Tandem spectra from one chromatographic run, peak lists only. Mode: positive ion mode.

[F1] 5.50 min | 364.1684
169.023 (8)
183.025 (7)
194.112 (9)
226.954 (10)
287.125 (8)
327.200 (8)
343.668 (10)
361.243 (9)
362.177 (8)
364.164 (100)

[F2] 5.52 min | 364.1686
232.064 (6)
293.211 (8)
317.237 (6)
321.109 (6)
322.190 (7)
329.281 (6)
355.373 (7)
361.164 (6)
361.203 (6)
364.165 (100)

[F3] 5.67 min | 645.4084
207.099 (21)
208.102 (7)
247.130 (41)
248.136 (7)
317.208 (30)
317.246 (9)
318.211 (18)
333.173 (9)
335.219 (100)
336.227 (18)

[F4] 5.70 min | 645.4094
207.099 (31)
208.103 (12)
223.062 (6)
247.131 (25)
248.131 (9)
317.211 (18)
333.177 (10)
335.219 (100)
336.225 (17)
351.181 (11)

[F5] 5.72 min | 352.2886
109.104 (7)
154.135 (8)
165.020 (9)
170.155 (11)
188.155 (7)
195.075 (8)
211.064 (11)
267.091 (8)
277.214 (8)
352.283 (100)

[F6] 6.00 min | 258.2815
107.090 (7)
110.987 (7)
145.016 (6)
170.129 (6)
184.096 (6)
191.798 (6)
217.009 (6)
239.127 (7)
256.301 (35)
258.280 (100)

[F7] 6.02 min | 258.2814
145.102 (8)
151.141 (7)
175.208 (7)
207.174 (8)
209.113 (7)
217.093 (7)
217.152 (7)
244.089 (7)
256.300 (55)
258.280 (100)

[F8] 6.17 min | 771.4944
226.966 (4)
337.234 (3)
357.196 (4)
405.105 (4)
419.182 (3)
459.115 (3)
526.946 (4)
541.787 (3)
690.776 (4)
771.485 (100)

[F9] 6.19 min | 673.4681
191.068 (51)
235.130 (15)
239.092 (15)
245.110 (11)
257.113 (24)
337.236 (27)
338.238 (17)
341.208 (17)
359.217 (100)
360.219 (28)

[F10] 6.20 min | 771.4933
196.058 (9)
226.952 (7)
351.181 (9)
418.160 (7)
429.217 (7)
455.275 (7)
586.233 (6)
767.481 (7)
768.567 (7)
771.487 (100)

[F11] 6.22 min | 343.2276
167.935 (7)
183.131 (7)
196.772 (8)
211.048 (7)
227.280 (8)
252.124 (8)
302.146 (7)
341.208 (13)
341.266 (8)
343.226 (100)

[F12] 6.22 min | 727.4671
232.972 (7)
406.272 (7)
441.307 (7)
450.279 (6)
486.151 (6)
507.277 (6)
562.131 (6)
667.438 (7)
685.623 (6)
727.459 (100)

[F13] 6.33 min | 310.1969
101.015 (10)
119.090 (8)
166.119 (8)
175.150 (31)
212.111 (8)
228.152 (100)
229.149 (11)
230.148 (34)
291.054 (8)
310.195 (39)

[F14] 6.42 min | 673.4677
193.082 (17)
217.087 (15)
229.081 (43)
230.084 (13)
319.222 (12)
342.207 (13)
359.216 (100)
360.223 (13)
361.233 (30)
362.236 (14)

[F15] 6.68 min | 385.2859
160.125 (11)
202.117 (59)
215.144 (11)
230.152 (51)
231.158 (9)
266.093 (9)
274.031 (9)
359.214 (9)
367.272 (18)
385.282 (100)

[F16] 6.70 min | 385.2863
202.122 (23)
203.125 (10)
230.151 (75)
231.004 (4)
231.155 (5)
278.181 (4)
279.088 (4)
367.271 (7)
383.255 (4)
385.282 (100)

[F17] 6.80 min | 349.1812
111.100 (6)
162.025 (7)
166.101 (6)
225.170 (7)
289.125 (6)
310.032 (6)
325.177 (6)
331.258 (6)
347.253 (6)
349.179 (100)

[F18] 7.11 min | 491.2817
161.025 (12)
255.150 (10)
261.123 (11)
288.920 (19)
383.149 (17)
407.211 (11)
458.279 (100)
459.280 (23)
460.281 (14)
489.347 (12)

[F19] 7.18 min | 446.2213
165.901 (7)
200.976 (9)
202.118 (6)
215.147 (7)
340.145 (6)
383.153 (7)
403.859 (8)
407.321 (8)
426.346 (8)
446.215 (100)

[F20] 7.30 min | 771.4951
158.966 (11)
226.953 (42)
293.210 (42)
299.160 (13)
311.256 (11)
362.926 (16)
498.902 (15)
499.340 (18)
769.433 (17)
771.485 (100)

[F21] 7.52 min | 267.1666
89.074 (7)
95.085 (6)
103.089 (7)
153.131 (7)
194.134 (7)
197.901 (7)
211.206 (17)
229.216 (100)
229.262 (6)
247.225 (7)

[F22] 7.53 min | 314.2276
196.205 (5)
245.103 (4)
267.158 (4)
273.180 (11)
274.186 (3)
282.208 (3)
285.172 (4)
309.202 (4)
312.352 (3)
314.224 (100)

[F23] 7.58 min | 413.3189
218.149 (9)
230.152 (85)
231.155 (9)
259.201 (8)
371.165 (7)
381.943 (7)
395.298 (13)
411.093 (7)
411.290 (16)
413.314 (100)

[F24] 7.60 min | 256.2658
157.123 (6)
176.996 (6)
206.170 (5)
208.943 (6)
215.142 (5)
215.916 (5)
219.216 (5)
254.170 (5)
254.242 (5)
256.263 (100)

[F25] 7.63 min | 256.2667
139.117 (2)
153.139 (2)
158.996 (2)
162.981 (2)
172.170 (2)
179.150 (2)
201.112 (2)
213.213 (2)
239.144 (2)
256.264 (100)

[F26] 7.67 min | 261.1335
135.004 (5)
149.133 (6)
218.038 (6)
219.000 (6)
238.103 (5)
241.199 (6)
258.282 (5)
259.107 (14)
259.284 (11)
261.129 (100)

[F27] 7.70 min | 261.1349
130.087 (5)
166.165 (5)
175.031 (6)
187.059 (7)
223.004 (5)
225.026 (5)
258.271 (11)
259.119 (5)
259.276 (6)
261.132 (100)

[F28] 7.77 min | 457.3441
218.114 (61)
219.117 (13)
274.207 (7)
275.218 (8)
381.289 (7)
417.345 (6)
439.327 (8)
440.334 (13)
455.316 (7)
457.338 (100)

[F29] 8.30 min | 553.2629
165.018 (4)
286.906 (5)
348.983 (4)
485.295 (4)
488.870 (4)
497.214 (4)
509.291 (4)
532.414 (4)
551.350 (18)
553.256 (100)

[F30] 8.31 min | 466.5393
111.041 (59)
216.920 (52)
289.210 (52)
325.180 (56)
362.928 (49)
385.237 (49)
432.823 (54)
446.364 (59)
463.779 (100)
464.295 (65)

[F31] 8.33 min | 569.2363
158.959 (6)
226.954 (7)
299.047 (6)
314.273 (5)
362.927 (10)
396.950 (6)
427.836 (6)
430.916 (10)
436.824 (5)
569.230 (100)

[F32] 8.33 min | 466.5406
202.127 (6)
226.947 (8)
232.079 (7)
265.039 (9)
301.216 (11)
317.035 (7)
365.142 (7)
378.172 (6)
463.289 (8)
466.535 (100)

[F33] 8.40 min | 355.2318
149.185 (5)
187.056 (8)
220.930 (5)
255.179 (5)
269.249 (5)
275.268 (5)
288.922 (8)
317.921 (5)
339.341 (5)
355.226 (100)

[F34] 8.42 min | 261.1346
91.053 (36)
138.116 (40)
186.164 (38)
187.062 (36)
188.070 (32)
194.936 (37)
222.828 (39)
259.076 (100)
259.269 (30)
259.291 (37)

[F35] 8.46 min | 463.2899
128.045 (76)
152.042 (95)
186.088 (85)
198.139 (90)
311.923 (78)
319.231 (85)
372.199 (100)
375.840 (80)
416.186 (83)
461.321 (85)

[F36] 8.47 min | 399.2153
127.155 (6)
181.062 (7)
197.977 (13)
306.729 (6)
311.323 (7)
330.936 (6)
332.179 (9)
373.355 (7)
397.210 (7)
399.210 (100)

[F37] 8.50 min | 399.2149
130.160 (6)
152.143 (5)
153.102 (6)
185.061 (6)
221.973 (6)
240.057 (6)
296.261 (6)
314.908 (6)
331.194 (7)
399.210 (100)

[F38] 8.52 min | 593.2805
203.109 (9)
460.228 (14)
490.293 (10)
505.217 (10)
525.295 (14)
533.259 (43)
534.250 (18)
570.343 (11)
590.424 (10)
593.276 (100)

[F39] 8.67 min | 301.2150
94.075 (3)
133.085 (5)
239.240 (4)
240.239 (8)
241.243 (4)
257.248 (24)
257.308 (5)
258.252 (67)
259.255 (5)
301.212 (100)

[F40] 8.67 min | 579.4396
239.232 (7)
262.151 (7)
299.048 (7)
299.085 (7)
301.212 (81)
302.219 (23)
368.047 (7)
546.928 (8)
565.440 (6)
579.437 (100)

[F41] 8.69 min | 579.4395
188.926 (4)
211.902 (4)
279.218 (4)
295.177 (5)
301.212 (100)
302.214 (19)
303.224 (4)
304.100 (4)
437.194 (4)
579.433 (43)

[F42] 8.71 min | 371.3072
157.053 (7)
161.013 (8)
199.026 (8)
301.214 (36)
302.217 (11)
305.181 (7)
357.083 (7)
368.218 (7)
369.210 (12)
371.303 (100)

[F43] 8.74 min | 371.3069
163.076 (7)
185.010 (8)
188.095 (8)
267.069 (7)
301.126 (7)
301.213 (31)
302.215 (10)
307.124 (7)
369.297 (8)
371.304 (100)

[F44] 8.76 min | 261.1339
180.078 (7)
219.107 (7)
258.282 (6)
259.077 (9)
259.114 (6)
259.282 (15)
261.132 (100)

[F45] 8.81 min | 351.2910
100.074 (16)
189.125 (10)
205.162 (9)
302.260 (14)
303.264 (39)
304.271 (15)
314.209 (8)
334.277 (7)
349.184 (67)
351.287 (100)

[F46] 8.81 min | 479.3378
124.954 (16)
164.085 (15)
166.093 (16)
179.070 (28)
239.135 (14)
289.252 (21)
445.331 (22)
459.561 (19)
477.281 (22)
479.333 (100)

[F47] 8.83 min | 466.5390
140.963 (8)
142.948 (8)
157.966 (8)
182.977 (9)
184.033 (9)
221.079 (9)
430.296 (8)
448.396 (8)
462.369 (8)
466.533 (100)

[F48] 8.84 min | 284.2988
102.104 (5)
114.092 (5)
163.146 (5)
170.113 (5)
191.195 (5)
208.215 (6)
247.235 (5)
251.103 (5)
282.089 (6)
284.295 (100)

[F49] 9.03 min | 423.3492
145.088 (5)
187.146 (5)
288.926 (9)
381.328 (5)
383.231 (5)
404.187 (5)
420.257 (5)
420.286 (6)
421.208 (7)
423.344 (100)

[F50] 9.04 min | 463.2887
111.121 (39)
140.078 (33)
190.087 (31)
242.282 (33)
329.118 (33)
423.294 (36)
439.310 (35)
461.274 (33)
461.321 (55)
463.291 (100)

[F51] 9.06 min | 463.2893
134.094 (30)
140.073 (39)
168.069 (77)
242.050 (49)
242.281 (55)
322.254 (27)
376.860 (31)
393.206 (30)
461.271 (32)
463.289 (100)

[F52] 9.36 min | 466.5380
122.081 (5)
221.977 (6)
239.197 (5)
272.054 (6)
327.921 (5)
444.838 (5)
463.278 (22)
463.781 (16)
464.261 (9)
466.536 (100)

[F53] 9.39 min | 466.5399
210.011 (65)
214.249 (69)
242.282 (75)
262.918 (59)
350.874 (60)
397.220 (57)
405.237 (60)
463.136 (71)
463.276 (71)
464.171 (100)

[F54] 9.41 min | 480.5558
144.930 (8)
196.105 (8)
272.873 (8)
277.094 (8)
377.746 (11)
391.682 (10)
411.350 (7)
464.521 (8)
465.521 (8)
480.550 (100)

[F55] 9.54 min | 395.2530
121.100 (3)
181.103 (3)
186.143 (3)
228.077 (3)
244.101 (3)
275.946 (3)
352.281 (3)
368.236 (9)
393.210 (15)
395.247 (100)

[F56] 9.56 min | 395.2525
137.130 (4)
216.061 (5)
216.138 (5)
228.079 (5)
242.096 (5)
258.111 (5)
355.318 (5)
368.045 (5)
393.209 (21)
395.247 (100)

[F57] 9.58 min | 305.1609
135.043 (5)
158.964 (5)
160.135 (6)
177.134 (6)
207.206 (6)
212.244 (7)
238.904 (9)
274.130 (7)
303.099 (11)
305.157 (100)

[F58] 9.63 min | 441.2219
158.967 (4)
273.027 (13)
306.898 (6)
359.690 (4)
371.158 (6)
396.482 (5)
438.237 (9)
439.242 (9)
439.511 (5)
441.216 (100)

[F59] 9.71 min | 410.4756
173.080 (9)
245.050 (10)
283.210 (11)
329.242 (11)
330.249 (9)
359.248 (17)
369.177 (10)
381.313 (9)
396.345 (11)
410.471 (100)

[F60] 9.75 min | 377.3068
135.001 (46)
166.899 (56)
184.887 (57)
239.160 (49)
262.901 (49)
295.081 (52)
299.311 (49)
306.931 (52)
375.252 (100)
375.335 (52)

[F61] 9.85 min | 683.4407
226.947 (10)
231.098 (15)
243.942 (10)
288.926 (11)
362.928 (11)
416.325 (10)
419.226 (10)
550.227 (10)
663.463 (12)
683.433 (100)

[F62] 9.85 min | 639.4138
220.940 (10)
255.226 (11)
283.260 (10)
336.934 (10)
446.372 (11)
533.797 (10)
568.865 (10)
636.365 (10)
636.415 (14)
639.407 (100)

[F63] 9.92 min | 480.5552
181.987 (6)
210.115 (5)
228.268 (6)
242.284 (5)
441.299 (9)
443.332 (6)
460.295 (5)
476.244 (5)
478.274 (5)
480.550 (100)

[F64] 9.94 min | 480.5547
234.946 (5)
242.281 (5)
243.283 (5)
248.206 (4)
256.305 (5)
441.134 (4)
441.301 (7)
470.444 (5)
474.288 (6)
480.548 (100)

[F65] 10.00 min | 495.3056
191.033 (4)
226.952 (13)
362.926 (10)
428.232 (4)
430.900 (6)
480.131 (4)
484.380 (4)
492.547 (5)
493.545 (6)
495.300 (100)

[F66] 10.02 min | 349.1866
158.127 (6)
218.166 (8)
263.904 (6)
266.126 (8)
303.140 (7)
318.146 (9)
346.316 (7)
347.224 (9)
349.186 (100)

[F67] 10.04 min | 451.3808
165.998 (7)
184.880 (6)
320.863 (8)
366.128 (7)
381.671 (7)
413.265 (8)
413.340 (13)
447.668 (10)
449.304 (7)
451.377 (100)

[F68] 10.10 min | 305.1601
90.978 (5)
91.052 (6)
149.022 (6)
172.092 (5)
222.140 (7)
302.142 (6)
303.105 (19)
303.150 (5)
305.156 (100)

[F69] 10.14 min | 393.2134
150.027 (8)
157.105 (8)
190.088 (7)
241.119 (7)
259.060 (8)
362.193 (9)
391.111 (7)
391.203 (8)
391.308 (8)
393.210 (100)

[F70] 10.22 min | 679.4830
226.948 (22)
275.113 (22)
317.208 (17)
324.865 (16)
371.161 (17)
408.292 (17)
480.558 (18)
643.454 (20)
645.460 (20)
679.476 (100)

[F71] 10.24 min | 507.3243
226.947 (15)
306.894 (13)
414.784 (15)
427.278 (12)
433.747 (14)
437.238 (17)
438.236 (13)
504.825 (13)
505.313 (13)
507.324 (100)

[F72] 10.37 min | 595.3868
226.951 (31)
254.280 (19)
301.067 (10)
352.853 (10)
456.841 (19)
525.281 (22)
526.289 (13)
548.609 (11)
593.413 (12)
595.382 (100)

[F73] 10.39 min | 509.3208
226.949 (5)
238.908 (5)
373.280 (5)
411.717 (5)
441.297 (5)
468.354 (5)
506.559 (8)
507.322 (42)
507.804 (17)
509.316 (100)

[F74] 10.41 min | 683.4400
197.974 (8)
226.953 (9)
288.196 (9)
340.353 (11)
362.932 (8)
427.869 (7)
613.349 (12)
651.415 (8)
681.378 (7)
683.434 (100)

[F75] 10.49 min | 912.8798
133.089 (4)
158.964 (7)
226.952 (19)
265.960 (6)
400.379 (4)
441.303 (7)
494.565 (100)
495.568 (36)
496.571 (6)
909.579 (5)

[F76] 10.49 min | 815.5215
121.069 (55)
158.967 (45)
226.946 (100)
244.978 (44)
309.892 (52)
345.737 (51)
400.212 (45)
425.266 (44)
442.817 (45)
813.458 (65)

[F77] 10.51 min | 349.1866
160.130 (6)
206.115 (5)
213.149 (5)
315.081 (5)
347.128 (13)
347.166 (11)
347.215 (6)
347.259 (7)
349.182 (100)

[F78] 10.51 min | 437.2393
184.891 (8)
203.120 (5)
232.974 (7)
252.879 (7)
255.277 (6)
320.861 (9)
369.142 (5)
375.269 (6)
435.338 (5)
437.237 (100)

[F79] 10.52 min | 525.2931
184.888 (17)
320.861 (20)
388.861 (14)
435.730 (9)
480.500 (14)
481.516 (14)
506.559 (13)
522.593 (55)
523.602 (16)
525.289 (100)

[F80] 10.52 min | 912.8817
158.964 (4)
164.119 (3)
441.303 (4)
494.125 (3)
494.562 (100)
495.567 (50)
496.567 (12)
566.911 (3)
739.710 (3)
778.848 (3)

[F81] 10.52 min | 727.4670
226.951 (16)
252.872 (19)
420.853 (11)
441.292 (10)
456.850 (10)
457.852 (10)
723.510 (10)
724.153 (11)
725.457 (11)
727.462 (100)

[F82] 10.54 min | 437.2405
166.972 (7)
213.170 (7)
242.289 (8)
300.967 (7)
311.285 (8)
320.863 (7)
369.224 (7)
371.167 (7)
388.894 (8)
437.237 (100)

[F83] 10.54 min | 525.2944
252.877 (14)
276.150 (8)
320.865 (11)
423.246 (8)
458.935 (9)
480.509 (24)
522.303 (8)
522.594 (47)
523.599 (27)
525.287 (100)

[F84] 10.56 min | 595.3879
129.987 (18)
158.970 (11)
174.079 (10)
184.887 (13)
226.951 (12)
264.268 (9)
441.295 (11)
525.291 (12)
526.284 (13)
595.381 (100)

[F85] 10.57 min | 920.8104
158.964 (13)
226.951 (23)
362.931 (13)
438.507 (15)
441.297 (100)
442.300 (24)
443.294 (10)
497.586 (17)
789.980 (10)
822.860 (8)

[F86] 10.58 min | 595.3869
184.886 (83)
226.953 (100)
303.132 (79)
357.274 (87)
511.205 (72)
526.291 (88)
535.619 (86)
592.512 (93)
593.329 (88)
593.435 (79)

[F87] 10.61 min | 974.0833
226.949 (47)
265.964 (19)
362.925 (21)
441.299 (21)
494.566 (100)
495.569 (69)
496.572 (16)
702.868 (15)
770.837 (16)
838.841 (19)

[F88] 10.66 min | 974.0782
158.965 (7)
226.951 (20)
362.926 (15)
430.906 (9)
494.563 (100)
495.563 (42)
496.582 (14)
566.887 (6)
702.867 (11)
770.859 (7)

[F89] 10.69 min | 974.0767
158.964 (7)
226.953 (24)
265.957 (8)
362.922 (10)
430.909 (16)
494.561 (100)
495.566 (36)
496.571 (13)
566.899 (7)
702.860 (18)

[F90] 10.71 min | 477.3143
134.085 (56)
226.950 (74)
228.229 (100)
256.262 (81)
270.993 (55)
284.293 (64)
381.305 (45)
411.704 (52)
441.279 (47)
453.913 (51)

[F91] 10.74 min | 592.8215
172.100 (48)
173.079 (100)
187.056 (47)
252.874 (62)
456.835 (55)
498.927 (45)
525.283 (57)
526.297 (45)
547.268 (45)
590.428 (78)

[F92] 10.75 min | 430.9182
158.964 (19)
184.887 (9)
226.952 (100)
227.953 (10)
228.946 (6)
294.935 (6)
428.241 (6)
429.169 (7)
429.317 (21)
429.370 (5)

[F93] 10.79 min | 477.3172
155.145 (69)
240.269 (77)
256.260 (100)
270.969 (62)
287.837 (65)
313.320 (68)
343.225 (84)
381.313 (73)
409.128 (62)
459.282 (70)

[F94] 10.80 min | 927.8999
158.962 (9)
226.947 (11)
265.961 (9)
362.931 (12)
388.851 (10)
438.505 (19)
494.566 (100)
495.568 (49)
496.574 (12)
749.859 (9)

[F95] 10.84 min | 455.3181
184.889 (3)
271.067 (2)
320.863 (4)
329.178 (6)
346.866 (2)
397.303 (2)
413.265 (3)
415.298 (2)
453.224 (4)
455.313 (100)

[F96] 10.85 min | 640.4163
158.971 (26)
171.065 (17)
226.947 (23)
300.990 (20)
456.015 (20)
539.334 (16)
575.807 (14)
621.411 (15)
637.390 (14)
640.418 (100)

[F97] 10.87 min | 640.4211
163.999 (37)
226.950 (100)
265.996 (36)
352.808 (37)
354.331 (40)
362.925 (52)
401.930 (46)
569.304 (46)
570.307 (36)
583.890 (40)

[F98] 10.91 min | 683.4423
226.953 (100)
342.362 (47)
355.061 (39)
362.926 (56)
363.716 (50)
376.883 (39)
430.091 (39)
505.349 (75)
680.719 (60)
681.493 (64)

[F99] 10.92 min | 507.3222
269.303 (8)
437.230 (11)
441.302 (18)
463.130 (10)
496.318 (9)
504.499 (10)
505.332 (18)
505.429 (9)
505.517 (10)
507.326 (100)

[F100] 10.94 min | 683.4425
122.096 (7)
158.965 (7)
226.951 (11)
227.955 (13)
258.284 (5)
613.340 (9)
614.343 (7)
679.495 (6)
681.488 (8)
683.433 (100)

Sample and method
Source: Cyanobacteria
Mass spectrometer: maXis
Preparation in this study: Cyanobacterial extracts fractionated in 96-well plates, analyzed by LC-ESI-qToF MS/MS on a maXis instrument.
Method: LC-ESI-qToF MS/MS, maXis
Dataset: Cyanobacteria
